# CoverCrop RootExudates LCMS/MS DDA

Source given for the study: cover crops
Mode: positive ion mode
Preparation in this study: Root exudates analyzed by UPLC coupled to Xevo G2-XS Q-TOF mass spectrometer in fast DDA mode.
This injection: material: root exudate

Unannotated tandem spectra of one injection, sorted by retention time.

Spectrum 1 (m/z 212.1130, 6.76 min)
[182.100, 32]
[184.115, 52]
[185.119, 24]
[196.112, 384]
[196.123, 80]
[197.120, 999]
[198.124, 127]

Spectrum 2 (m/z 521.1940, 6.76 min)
[117.058, 223]
[130.065, 388]
[158.064, 236]
[160.083, 999]
[201.100, 385]
[212.083, 211]
[259.127, 229]
[275.124, 261]
[309.201, 239]
[313.078, 229]
[328.135, 200]
[404.179, 368]
[437.190, 198]
[491.262, 198]

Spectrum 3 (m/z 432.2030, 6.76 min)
[80.063, 200]
[136.061, 181]
[136.067, 170]
[145.089, 177]
[221.095, 152]
[256.104, 193]
[271.084, 564]
[271.095, 175]
[272.093, 184]
[281.164, 179]
[302.102, 999]
[302.115, 475]
[400.148, 299]
[415.270, 193]

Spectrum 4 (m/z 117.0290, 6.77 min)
[58.064, 22]
[58.068, 79]
[63.029, 23]
[77.038, 159]
[77.048, 26]
[89.039, 999]
[89.066, 27]
[90.047, 502]
[91.047, 32]
[91.054, 49]
[91.062, 42]
[115.060, 114]

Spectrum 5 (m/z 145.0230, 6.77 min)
[89.038, 999]
[90.043, 533]
[90.051, 686]
[91.056, 282]
[101.044, 235]
[105.074, 245]
[115.059, 355]
[116.047, 264]
[117.053, 470]
[117.062, 665]
[118.065, 218]
[128.050, 519]
[128.057, 431]
[130.075, 405]

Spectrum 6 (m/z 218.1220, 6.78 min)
[77.040, 33]
[83.090, 102]
[91.056, 999]
[92.055, 31]
[105.064, 34]
[118.071, 37]
[128.052, 56]
[130.067, 34]
[144.075, 59]
[154.086, 33]
[165.082, 88]
[176.061, 42]
[176.069, 31]
[203.076, 45]

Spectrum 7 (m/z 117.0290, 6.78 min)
[51.025, 36]
[58.063, 53]
[65.043, 20]
[77.040, 224]
[89.039, 999]
[90.046, 478]
[91.059, 98]
[115.056, 122]

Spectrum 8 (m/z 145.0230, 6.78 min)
[89.037, 295]
[89.044, 343]
[90.049, 373]
[91.053, 272]
[101.041, 254]
[105.075, 186]
[115.053, 239]
[117.059, 999]
[118.071, 169]
[127.052, 167]
[128.046, 432]
[128.052, 477]
[129.074, 225]
[131.072, 270]

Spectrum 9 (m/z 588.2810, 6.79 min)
[100.112, 214]
[104.105, 881]
[104.114, 218]
[160.080, 513]
[184.072, 999]
[184.081, 450]
[211.155, 285]
[261.107, 207]
[350.203, 225]
[411.138, 235]
[428.231, 221]
[491.663, 267]
[544.224, 235]
[588.276, 321]

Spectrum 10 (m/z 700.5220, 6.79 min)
[160.074, 563]
[160.083, 753]
[221.146, 531]
[349.226, 349]
[379.236, 333]
[446.192, 333]
[457.184, 357]
[471.047, 412]
[597.227, 436]
[598.335, 325]
[610.713, 642]
[638.261, 926]
[638.324, 999]
[639.248, 413]

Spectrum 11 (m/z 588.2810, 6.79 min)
[100.113, 757]
[100.122, 351]
[104.105, 446]
[160.073, 425]
[184.079, 445]
[282.728, 365]
[372.102, 384]
[395.183, 347]
[449.953, 365]
[458.834, 414]
[472.166, 530]
[534.344, 866]
[546.425, 463]
[588.274, 999]

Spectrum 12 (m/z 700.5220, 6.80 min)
[133.095, 180]
[160.084, 165]
[161.087, 147]
[184.084, 156]
[351.139, 168]
[357.088, 153]
[389.255, 211]
[494.270, 156]
[505.237, 159]
[539.152, 159]
[624.221, 168]
[638.257, 235]
[670.752, 205]
[700.511, 999]

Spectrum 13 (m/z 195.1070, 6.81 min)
[67.053, 93]
[72.940, 178]
[91.055, 145]
[105.072, 198]
[109.099, 100]
[111.086, 103]
[114.098, 132]
[115.055, 90]
[121.099, 93]
[125.092, 90]
[167.067, 120]
[168.091, 118]
[180.082, 389]
[181.088, 999]

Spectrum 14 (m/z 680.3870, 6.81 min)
[129.102, 99]
[146.061, 190]
[160.075, 101]
[245.128, 124]
[274.151, 146]
[284.173, 97]
[310.182, 722]
[336.146, 111]
[336.162, 102]
[371.234, 182]
[405.276, 123]
[410.203, 132]
[455.232, 999]
[456.232, 160]

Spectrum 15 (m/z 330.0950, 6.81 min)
[132.043, 185]
[133.066, 164]
[147.079, 275]
[259.079, 203]
[259.091, 316]
[271.095, 396]
[272.095, 324]
[273.102, 406]
[273.115, 158]
[275.074, 279]
[288.097, 629]
[298.098, 999]
[299.102, 262]
[300.113, 199]

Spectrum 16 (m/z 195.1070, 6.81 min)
[81.070, 169]
[91.058, 274]
[105.073, 171]
[109.067, 95]
[111.084, 315]
[120.099, 108]
[133.100, 94]
[135.116, 128]
[152.061, 91]
[180.069, 138]
[180.082, 393]
[180.092, 109]
[181.092, 999]
[195.105, 412]

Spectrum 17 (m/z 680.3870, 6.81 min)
[129.099, 123]
[129.111, 153]
[146.064, 123]
[198.189, 201]
[226.191, 133]
[245.127, 190]
[274.156, 140]
[310.174, 428]
[371.230, 290]
[450.200, 123]
[455.233, 999]
[526.265, 224]
[575.365, 172]
[662.398, 131]

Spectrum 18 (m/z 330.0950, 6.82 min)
[117.062, 303]
[132.045, 420]
[133.067, 251]
[259.083, 313]
[259.096, 383]
[272.096, 318]
[273.098, 283]
[275.084, 284]
[288.095, 613]
[289.098, 267]
[298.085, 266]
[298.097, 999]
[298.115, 336]
[300.118, 292]

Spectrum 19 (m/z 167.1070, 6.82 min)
[84.962, 999]
[91.055, 142]
[115.049, 169]
[124.057, 362]
[127.056, 433]
[139.056, 836]
[139.062, 228]
[140.048, 323]
[140.065, 402]
[140.072, 297]
[141.053, 142]
[141.068, 165]
[151.058, 153]
[165.068, 146]

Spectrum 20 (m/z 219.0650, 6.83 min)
[105.077, 56]
[119.088, 106]
[128.063, 57]
[131.089, 98]
[136.023, 79]
[151.032, 153]
[151.040, 179]
[163.033, 999]
[163.043, 196]
[164.039, 100]
[165.071, 87]
[189.052, 85]
[204.165, 55]
[217.077, 190]

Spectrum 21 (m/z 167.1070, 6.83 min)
[77.041, 173]
[84.961, 999]
[84.971, 296]
[115.053, 235]
[115.060, 126]
[119.088, 145]
[123.081, 185]
[127.055, 680]
[139.050, 133]
[139.056, 403]
[140.058, 153]
[141.053, 211]
[153.062, 230]
[165.072, 326]

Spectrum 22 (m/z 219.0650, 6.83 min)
[91.054, 68]
[105.069, 73]
[119.085, 93]
[121.091, 116]
[121.107, 77]
[144.092, 141]
[145.111, 100]
[146.102, 64]
[151.033, 539]
[163.033, 999]
[177.054, 77]
[189.047, 152]
[203.154, 115]
[217.076, 194]

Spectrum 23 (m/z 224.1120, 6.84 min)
[97.966, 96]
[97.976, 125]
[100.943, 118]
[165.077, 106]
[182.101, 399]
[183.109, 96]
[194.092, 271]
[194.102, 220]
[195.108, 500]
[196.121, 117]
[208.110, 999]
[208.122, 652]
[209.120, 544]
[222.130, 301]

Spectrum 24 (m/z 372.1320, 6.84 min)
[100.121, 80]
[107.047, 72]
[135.080, 259]
[159.025, 74]
[199.115, 100]
[209.093, 92]
[238.086, 999]
[239.093, 96]
[246.145, 74]
[272.196, 71]
[273.191, 83]
[274.153, 88]
[278.133, 77]
[311.062, 71]

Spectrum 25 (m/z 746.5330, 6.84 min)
[160.075, 30]
[254.214, 31]
[267.192, 22]
[317.117, 30]
[438.220, 26]
[454.203, 21]
[479.158, 54]
[522.129, 24]
[560.252, 27]
[612.282, 41]
[614.424, 22]
[628.247, 23]
[730.440, 30]
[746.543, 999]

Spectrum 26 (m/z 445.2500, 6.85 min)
[110.061, 94]
[121.106, 82]
[130.064, 92]
[160.082, 155]
[163.117, 103]
[175.042, 92]
[235.147, 83]
[246.150, 596]
[247.155, 999]
[265.118, 102]
[265.152, 83]
[382.296, 205]
[409.229, 90]
[413.152, 90]

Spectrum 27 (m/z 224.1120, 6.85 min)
[97.970, 202]
[167.077, 179]
[181.084, 145]
[182.092, 140]
[182.108, 206]
[183.113, 163]
[194.093, 191]
[194.103, 341]
[195.109, 362]
[208.113, 999]
[209.121, 607]
[210.124, 219]
[222.122, 127]
[222.137, 127]

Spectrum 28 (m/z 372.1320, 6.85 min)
[107.059, 89]
[135.080, 486]
[135.088, 414]
[161.062, 142]
[207.087, 94]
[238.090, 999]
[239.081, 95]
[261.210, 133]
[273.197, 153]
[278.132, 113]
[279.127, 140]
[283.135, 94]
[331.160, 233]
[343.095, 122]

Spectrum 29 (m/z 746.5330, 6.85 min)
[160.076, 34]
[229.117, 32]
[242.182, 44]
[295.123, 32]
[431.925, 35]
[441.222, 33]
[567.275, 36]
[576.141, 43]
[609.314, 55]
[620.287, 35]
[622.441, 62]
[640.201, 67]
[728.457, 34]
[746.539, 999]

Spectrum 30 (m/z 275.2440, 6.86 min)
[70.063, 212]
[88.079, 836]
[89.084, 310]
[102.092, 901]
[103.094, 233]
[106.088, 999]
[231.255, 245]
[232.205, 219]
[234.155, 225]
[243.088, 253]
[243.106, 292]
[257.260, 614]
[257.275, 852]
[258.272, 227]
